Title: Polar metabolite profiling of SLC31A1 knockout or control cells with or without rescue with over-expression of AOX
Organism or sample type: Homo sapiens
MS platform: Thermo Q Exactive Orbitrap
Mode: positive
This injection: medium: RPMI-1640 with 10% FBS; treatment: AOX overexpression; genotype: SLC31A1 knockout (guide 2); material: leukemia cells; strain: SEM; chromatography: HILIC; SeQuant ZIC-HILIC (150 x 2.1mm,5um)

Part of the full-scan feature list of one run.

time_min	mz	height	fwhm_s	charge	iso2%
6.26	180.032	3.5e4	9	-	-
6.26	127.050	3.3e4	24	-	-
6.28	197.044	4.8e4	31	-	-
6.28	158.045	4.3e4	12	-	-
6.28	199.071	4.0e4	22	-	-
6.31	233.085	1.6e5	30	-	-
6.31	166.050	4.3e4	12	-	-
6.31	393.290	3.7e4	12	-	-
6.33	182.067	1.7e5	19	-	-
6.33	162.112	7.5e4	24	-	-
6.33	102.028	4.6e4	21	-	-
6.33	124.022	4.3e4	18	-	-
6.33	310.111	3.0e4	9	-	-
6.36	351.009	2.9e5	31	-	-
6.36	168.011	2.0e5	44	-	-
6.36	364.988	1.5e5	25	-	-
6.36	128.034	5.6e4	31	-	-
6.36	663.451	4.8e4	28	-	-
6.36	202.180	4.4e4	30	-	-
6.36	439.062	4.2e4	30	-	-
6.36	187.079	3.9e4	9	-	-
6.36	311.179	3.6e4	10	-	-
6.36	193.134	2.9e4	18	-	-
6.38	118.123	8.6e4	21	-	-
6.38	869.937	6.2e4	30	-	-
6.38	202.108	4.2e4	24	-	-
6.41	146.045	1.1e5	25	-	-
6.41	147.076	9.1e4	52	-	-
6.41	373.279	5.5e4	25	-	-
6.41	163.071	3.8e4	24	-	-
6.43	178.123	2.3e5	38	-	-
6.43	152.057	1.0e5	21	-	-
6.43	191.066	6.7e4	65	-	-
6.43	345.086	5.4e4	58	-	-
6.43	413.976	4.4e4	21	-	-
6.43	274.075	3.0e4	16	-	-
6.46	398.976	4.8e4	12	-	-
6.46	135.055	3.3e4	28	-	-
6.48	90.091	2.4e5	15	-	-
6.50	102.128	2.5e5	37	-	-
6.50	247.128	1.5e5	18	-	-
6.50	188.128	1.2e5	28	-	-
6.50	323.086	3.8e4	6	-	-
6.50	335.015	3.8e4	10	-	-
6.50	218.066	3.2e4	12	-	-
6.53	90.547	5.6e4	97	-	-
6.53	236.149	3.5e4	9	-	-
6.55	198.149	3.0e4	10	-	-
6.58	161.165	2.3e5	22	-	-
6.58	602.000	7.8e4	19	-	-
6.58	270.108	6.0e4	21	-	-
6.58	208.108	5.3e4	39	-	-
6.58	436.930	4.2e4	30	-	-
6.58	250.988	3.7e4	15	-	-
6.58	173.165	3.5e4	12	-	-
6.58	279.090	3.1e4	9	-	-
6.60	459.974	1.1e5	59	-	-
6.60	501.001	9.3e4	43	-	-
6.60	830.903	6.8e4	58	-	-
6.60	300.118	6.6e4	67	-	-
6.60	391.086	4.1e4	21	-	-
6.60	227.183	3.6e4	10	-	-
6.60	246.108	3.0e4	10	-	-
6.63	130.086	1.1e5	38	-	-
6.63	249.134	6.8e4	18	-	-
6.63	305.133	6.6e4	65	-	-
6.63	226.119	5.0e4	12	-	-
6.63	524.023	4.6e4	7	-	-
6.63	170.045	3.5e4	19	-	-
6.63	302.134	3.4e4	10	-	-
6.65	182.045	8.0e4	18	-	-
6.65	557.991	6.7e4	13	-	-
6.65	152.071	3.2e4	19	-	-
6.65	679.971	3.1e4	9	-	-
6.68	248.150	6.3e4	19	-	-
6.68	933.975	4.7e4	9	-	-
6.68	319.093	4.1e4	13	-	-
6.68	115.123	3.3e4	6	-	-
6.70	146.062	1.4e5	16	-	-
6.70	148.097	1.2e5	22	-	-
6.70	420.955	1.1e5	59	-	-
6.70	912.005	9.1e4	16	1	-
6.70	229.099	4.8e4	12	-	-
6.70	252.097	4.2e4	16	-	-
6.70	266.113	3.8e4	9	-	-
6.73	836.906	3.2e5	16	1	24
6.73	129.102	3.2e5	77	-	-
6.73	263.069	2.7e5	12	-	-
6.73	206.077	2.3e5	36	-	-
6.73	513.085	1.2e5	21	-	-
6.73	161.092	1.2e5	90	-	-
6.73	397.143	1.1e5	18	-	-
6.73	183.061	1.1e5	35	-	-
6.73	852.880	1.0e5	15	-	-
6.73	384.085	8.7e4	70	-	-
6.73	546.006	8.2e4	10	-	-
6.73	307.113	5.7e4	34	-	-
6.73	659.038	3.8e4	7	-	-
6.73	358.367	3.3e4	24	-	-
6.75	434.934	3.0e5	55	1	-
6.75	257.113	1.6e5	22	-	-
6.75	246.113	1.5e5	10	-	-
6.75	157.133	1.0e5	19	-	-
6.75	349.139	9.6e4	9	-	-
6.75	285.051	5.6e4	7	-	-
6.75	128.051	5.3e4	15	-	-
6.75	818.925	4.2e4	18	-	-
6.78	224.039	1.3e5	16	-	-
6.80	85.028	1.9e5	31	-	-
6.80	167.048	9.0e4	36	-	-
6.80	294.118	8.3e4	9	-	-
6.80	440.942	6.7e4	15	-	-
6.80	396.159	6.7e4	10	-	-
6.83	195.076	3.9e5	19	-	-
6.83	120.061	3.0e5	16	-	-
6.83	436.142	2.3e5	12	-	-
6.83	299.084	1.8e5	19	-	-
6.83	384.119	1.4e5	13	-	-
6.83	461.358	1.3e5	96	-	-
6.83	295.053	7.7e4	13	-	-
6.83	368.107	7.6e4	19	-	-
6.83	366.074	7.2e4	22	-	-
6.83	250.111	6.1e4	25	-	-
6.83	224.088	5.8e4	25	-	-
6.83	250.118	5.5e4	15	-	-
6.83	186.040	5.0e4	18	-	-
6.85	219.097	4.5e5	16	-	-
6.85	239.066	4.3e5	24	-	-
6.85	272.088	3.5e5	16	-	-
6.85	386.118	3.4e5	19	-	-
6.85	383.100	2.9e5	25	1	-
6.85	120.062	2.7e5	16	-	-
6.85	248.095	2.3e5	27	-	-
6.85	258.072	1.7e5	22	-	-
6.85	227.066	1.6e5	19	-	-
6.85	317.085	1.6e5	18	-	-
6.85	357.091	1.6e5	18	-	-
6.85	216.098	1.6e5	21	-	-
6.85	121.076	1.6e5	31	-	-
6.85	441.160	1.5e5	24	-	-
6.85	271.092	1.3e5	16	-	-
6.85	454.054	1.2e5	18	-	-
6.85	385.086	1.2e5	19	-	-
6.85	412.143	1.1e5	19	-	-
6.85	205.118	1.1e5	16	-	-
6.85	241.082	1.1e5	30	-	-
6.85	205.082	1.1e5	16	-	-
6.85	277.055	1.1e5	19	-	-
6.85	241.045	1.1e5	19	-	-
6.85	559.995	1.0e5	18	-	-
6.85	310.112	9.7e4	10	-	-
6.85	408.112	9.5e4	30	-	-
6.85	328.076	9.3e4	22	-	-
6.85	479.186	8.7e4	12	-	-
6.85	409.084	8.5e4	19	-	-
6.85	268.093	8.5e4	18	-	-
6.85	131.060	7.7e4	7	-	-
6.85	404.128	6.9e4	21	-	-
6.85	299.075	6.5e4	9	-	-
6.85	255.061	6.4e4	13	-	-
6.85	181.061	5.9e4	21	-	-
6.85	204.044	5.4e4	16	-	-
6.85	374.106	5.1e4	12	-	-
6.87	371.052	3.5e5	19	-	-
6.87	191.103	3.1e5	25	-	-
6.87	238.082	2.8e5	21	-	-
6.87	194.048	2.4e5	24	-	-
6.87	199.071	1.9e5	30	-	-
6.87	347.107	1.7e5	19	-	-
6.87	341.097	1.6e5	27	-	-
6.87	187.108	1.5e5	24	-	-
6.87	225.134	1.5e5	31	-	-
6.87	182.048	1.3e5	15	-	-
6.87	312.119	1.0e5	19	-	-
6.87	233.065	9.5e4	39	-	-
6.87	269.113	9.0e4	43	-	-
6.87	369.091	8.9e4	13	-	-
6.87	424.144	8.7e4	12	-	-
6.87	164.092	8.3e4	18	-	-
6.87	201.051	8.0e4	16	-	-
6.87	323.087	8.0e4	16	-	-
6.87	353.097	7.8e4	13	-	-
6.87	223.071	7.7e4	18	-	-
6.87	395.128	7.5e4	7	-	-
6.87	296.087	7.2e4	9	-	-
6.87	135.055	6.7e4	15	-	-
6.87	214.032	6.3e4	12	-	-
6.87	325.102	5.9e4	19	-	-
6.87	275.104	5.5e4	28	-	-
6.87	255.097	5.3e4	22	-	-
6.87	362.126	4.9e4	10	-	-
6.90	289.102	2.9e5	19	-	-
6.90	331.112	1.7e5	34	-	-
6.90	268.129	1.5e5	30	-	-
6.90	123.097	9.3e4	21	-	-
6.90	315.070	9.2e4	37	-	-
6.90	428.138	8.9e4	6	-	-
6.90	521.097	8.6e4	12	-	-
6.90	318.080	8.2e4	16	-	-
6.90	441.059	6.8e4	21	-	-
